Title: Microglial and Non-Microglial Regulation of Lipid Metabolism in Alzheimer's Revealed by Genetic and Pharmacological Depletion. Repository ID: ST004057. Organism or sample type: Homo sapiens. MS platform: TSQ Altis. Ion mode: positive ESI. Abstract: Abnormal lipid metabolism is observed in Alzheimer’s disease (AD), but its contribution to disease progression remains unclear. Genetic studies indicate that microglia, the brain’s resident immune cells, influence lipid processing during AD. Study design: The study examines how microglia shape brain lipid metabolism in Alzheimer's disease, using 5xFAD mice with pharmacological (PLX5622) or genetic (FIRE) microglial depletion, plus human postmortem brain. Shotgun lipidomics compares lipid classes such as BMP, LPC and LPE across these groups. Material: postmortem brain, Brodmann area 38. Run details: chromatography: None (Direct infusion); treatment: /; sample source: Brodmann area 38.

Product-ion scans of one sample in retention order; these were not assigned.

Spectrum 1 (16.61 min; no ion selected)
431.2942  127
432.1544  310
433.2357  197
470.2030  125
472.2173  101
486.2964  201
487.3036  104
488.1821  127
489.2100  94
508.2320  499
509.7234  91
532.2712  999
533.3549  149
536.3241  251
547.6667  92
553.3333  242
565.7538  363
580.6842  411

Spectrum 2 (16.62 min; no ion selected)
431.3740  152
432.0392  301
433.4010  145
459.2235  113
472.1464  135
486.2300  415
488.2963  326
489.0742  141
507.2280  119
508.4025  310
523.7530  155
531.3347  115
532.2263  999
533.3543  391
534.3798  168
536.3104  357
548.1318  201
565.5845  176

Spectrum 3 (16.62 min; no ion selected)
432.2131  590
439.8821  142
444.2220  124
472.2589  237
486.1487  426
488.3777  379
503.7516  191
507.4651  130
508.2799  333
509.2524  228
532.3239  999
533.3218  430
534.3136  192
536.2894  269
537.3973  216
546.1675  393
581.5833  158
594.0833  347

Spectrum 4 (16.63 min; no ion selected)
406.3709  135
432.2049  755
433.2661  273
460.3643  159
461.7514  279
472.3386  426
488.3061  460
496.0014  310
499.2510  206
508.2663  544
509.2292  144
531.3793  420
532.2365  999
533.2171  336
536.4055  351
537.3381  207
558.4167  227
566.4204  107

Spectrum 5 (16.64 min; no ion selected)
431.1453  88
432.1338  242
461.1809  157
470.0329  65
472.0500  86
486.2209  171
487.5298  87
488.4795  292
508.2112  557
509.3511  185
526.2502  81
531.2531  73
532.1992  999
533.2736  343
534.0526  144
536.4233  332
561.9196  266
566.5740  104

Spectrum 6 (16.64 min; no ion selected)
420.1191  116
431.9242  386
460.3784  132
470.3636  137
471.0724  252
472.4036  110
486.2179  316
487.4284  109
488.2968  481
489.5486  115
508.1814  618
529.9167  129
532.2358  999
533.2492  462
534.2911  167
536.2114  339
566.2382  109
593.7294  199

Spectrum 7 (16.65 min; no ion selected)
432.0907  442
436.5000  101
458.4175  89
460.3771  155
473.4249  107
480.5027  97
486.2252  360
487.4306  110
488.2269  460
501.2512  82
508.1227  580
509.2764  233
514.8132  102
532.2585  999
533.2872  271
534.3929  102
536.2529  431
562.4179  92

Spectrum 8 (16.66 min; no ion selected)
432.2026  343
433.1984  212
460.1511  193
470.3107  120
472.2668  350
486.2487  443
487.1778  126
488.4330  262
489.3074  218
508.3187  505
524.2062  122
529.3340  128
531.2712  108
532.2526  999
533.3478  274
534.2894  175
536.3220  370
585.0833  98

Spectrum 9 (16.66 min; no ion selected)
432.2082  748
433.3295  127
444.1282  128
470.2406  211
472.3040  289
479.5665  294
486.2580  308
487.1720  207
488.2616  505
508.2376  999
509.2797  155
514.4589  124
531.2381  183
532.2302  778
533.2540  652
534.2526  389
536.1934  508
599.4152  207

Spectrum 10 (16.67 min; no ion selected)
429.1605  125
432.1860  443
441.2509  151
456.0026  140
458.1513  101
460.2791  139
472.2072  229
474.3393  237
486.3885  318
486.9694  102
488.2652  584
489.1573  98
507.4656  107
508.2334  444
532.3002  999
533.3132  329
534.4594  143
536.2119  382

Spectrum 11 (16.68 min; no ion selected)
431.0858  150
432.2115  510
472.3011  192
486.3277  313
488.4181  483
507.3171  153
508.3536  564
510.1701  164
531.3698  201
532.2129  776
533.5510  245
534.4598  173
535.2594  184
536.3029  999
537.2861  127
566.0480  156
590.7501  169
593.7500  217

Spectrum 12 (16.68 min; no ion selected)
406.1629  119
432.1915  224
460.3954  89
472.1844  132
475.5833  97
485.6631  114
486.2898  470
487.2798  137
488.1857  274
508.3013  534
532.3069  999
533.2735  153
534.3620  153
535.1410  80
536.3356  274
540.5841  90
553.8361  104
555.3337  118
